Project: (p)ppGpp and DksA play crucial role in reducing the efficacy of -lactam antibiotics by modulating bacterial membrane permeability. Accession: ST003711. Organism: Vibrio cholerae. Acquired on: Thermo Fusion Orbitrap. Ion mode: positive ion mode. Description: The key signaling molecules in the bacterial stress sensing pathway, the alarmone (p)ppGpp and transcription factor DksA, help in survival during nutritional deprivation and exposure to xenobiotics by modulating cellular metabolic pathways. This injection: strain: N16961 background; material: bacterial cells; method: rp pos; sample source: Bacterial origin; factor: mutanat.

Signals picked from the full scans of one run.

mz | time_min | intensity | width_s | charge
100.1122 | 0.93 | 5.3e3 | 9 | -
165.1274 | 0.93 | 5.1e3 | 53 | -
208.1777 | 0.93 | 4.8e3 | 11 | -
218.9813 | 0.96 | 4.3e4 | 11 | -
341.0034 | 0.96 | 2.6e4 | 55 | -
306.9973 | 0.96 | 2.4e4 | 7 | -
167.0914 | 0.96 | 2.3e4 | 12 | -
293.0084 | 0.96 | 2.2e4 | 7 | -
234.9536 | 0.96 | 2.0e4 | 11 | -
321.9619 | 0.96 | 1.5e4 | 9 | -
203.0036 | 0.96 | 1.3e4 | 9 | -
322.9697 | 0.96 | 1.3e4 | 7 | -
374.1029 | 0.96 | 1.1e4 | 21 | -
270.9527 | 0.96 | 6.3e3 | 11 | -
103.0391 | 0.96 | 5.8e3 | 16 | -
176.9974 | 0.96 | 5.2e3 | 7 | -
233.9458 | 0.99 | 1.9e4 | 11 | -
130.9652 | 0.99 | 1.4e4 | 14 | -
205.0473 | 0.99 | 9.7e3 | 9 | -
291.0198 | 0.99 | 9.5e3 | 7 | -
213.1486 | 0.99 | 6.5e3 | 202 | -
255.1955 | 0.99 | 4.1e3 | 9 | -
116.9771 | 1.02 | 7.6e3 | 7 | -
139.0536 | 1.02 | 6.1e3 | 7 | -
175.1329 | 1.02 | 5.0e3 | 19 | -
299.0852 | 1.02 | 4.8e3 | 16 | -
240.9876 | 1.05 | 4.3e4 | 9 | -
80.0207 | 1.05 | 3.2e4 | 9 | -
256.9600 | 1.05 | 2.5e4 | 7 | -
180.9842 | 1.05 | 2.0e4 | 9 | -
233.1570 | 1.05 | 1.8e4 | 11 | -
194.9902 | 1.05 | 1.6e4 | 9 | -
223.9437 | 1.05 | 1.4e4 | 9 | -
209.9644 | 1.05 | 1.4e4 | 9 | -
165.0067 | 1.05 | 9.4e3 | 9 | -
181.0129 | 1.05 | 8.7e3 | 7 | -
295.2303 | 1.05 | 8.3e3 | 9 | -
100.0839 | 1.05 | 7.7e3 | 23 | -
192.1053 | 1.05 | 6.8e3 | 9 | -
207.2108 | 1.05 | 5.5e3 | 27 | -
384.9674 | 1.05 | 4.8e3 | 12 | -
178.9460 | 1.08 | 2.7e4 | 11 | -
225.0100 | 1.08 | 1.7e4 | 7 | -
484.2015 | 1.08 | 1.5e4 | 9 | -
301.9576 | 1.08 | 1.2e4 | 7 | -
79.0134 | 1.08 | 1.0e4 | 9 | -
79.0129 | 1.08 | 9.2e3 | 7 | -
317.2122 | 1.08 | 8.8e3 | 9 | -
74.0683 | 1.08 | 4.9e3 | 16 | -
265.2163 | 1.08 | 4.3e3 | 27 | -
136.0618 | 1.11 | 4.1e4 | 12 | -
247.1288 | 1.11 | 4.0e4 | 11 | -
260.1970 | 1.11 | 9.0e3 | 7 | -
225.0429 | 1.11 | 6.1e3 | 25 | -
153.0338 | 1.11 | 5.2e3 | 46 | -
339.0702 | 1.11 | 4.9e3 | 11 | -
484.1168 | 1.14 | 3.5e4 | 9 | -
165.0910 | 1.14 | 3.5e4 | 51 | -
242.5620 | 1.14 | 3.4e4 | 9 | -
153.0537 | 1.14 | 2.6e4 | 9 | -
308.0642 | 1.14 | 1.8e4 | 11 | -
499.1199 | 1.14 | 1.7e4 | 7 | -
245.0768 | 1.14 | 1.3e4 | 11 | -
302.0999 | 1.14 | 6.0e3 | 11 | -
131.1067 | 1.14 | 5.4e3 | 12 | -
398.0961 | 1.17 | 7.5e3 | 28 | -
350.0580 | 1.17 | 7.5e3 | 23 | -
161.9814 | 1.17 | 5.7e3 | 44 | -
175.0358 | 1.17 | 4.9e3 | 7 | -
148.9758 | 1.20 | 3.0e4 | 28 | -
214.9975 | 1.20 | 2.8e4 | 7 | -
148.0969 | 1.20 | 2.6e4 | 9 | -
266.0747 | 1.20 | 2.0e4 | 7 | -
212.9593 | 1.20 | 1.9e4 | 9 | -
243.9777 | 1.20 | 1.8e4 | 7 | -
285.0411 | 1.20 | 1.6e4 | 7 | -
441.1110 | 1.20 | 1.5e4 | 9 | -
192.1594 | 1.20 | 1.4e4 | 14 | -
259.0925 | 1.20 | 1.2e4 | 18 | -
390.1371 | 1.20 | 1.2e4 | 9 | -
130.0863 | 1.20 | 1.0e4 | 32 | -
301.1507 | 1.20 | 9.7e3 | 16 | -
267.0587 | 1.20 | 9.5e3 | 9 | -
266.0871 | 1.20 | 8.4e3 | 19 | -
189.0870 | 1.20 | 5.0e3 | 7 | -
695.1334 | 1.20 | 5.0e3 | 9 | -
141.0659 | 1.20 | 3.9e3 | 19 | -
370.0524 | 1.23 | 3.0e4 | 21 | -
196.9870 | 1.23 | 2.9e4 | 9 | -
205.0707 | 1.23 | 1.9e4 | 9 | -
240.1078 | 1.23 | 1.9e4 | 9 | -
217.0819 | 1.23 | 1.8e4 | 12 | -
135.0166 | 1.23 | 1.8e4 | 7 | -
386.0473 | 1.23 | 1.7e4 | 9 | -
349.0675 | 1.23 | 1.4e4 | 18 | -
199.0200 | 1.23 | 1.1e4 | 7 | -
187.0601 | 1.23 | 1.1e4 | 7 | -
371.0365 | 1.23 | 9.1e3 | 23 | -
467.1373 | 1.23 | 9.1e3 | 7 | -
213.0356 | 1.23 | 6.6e3 | 7 | -
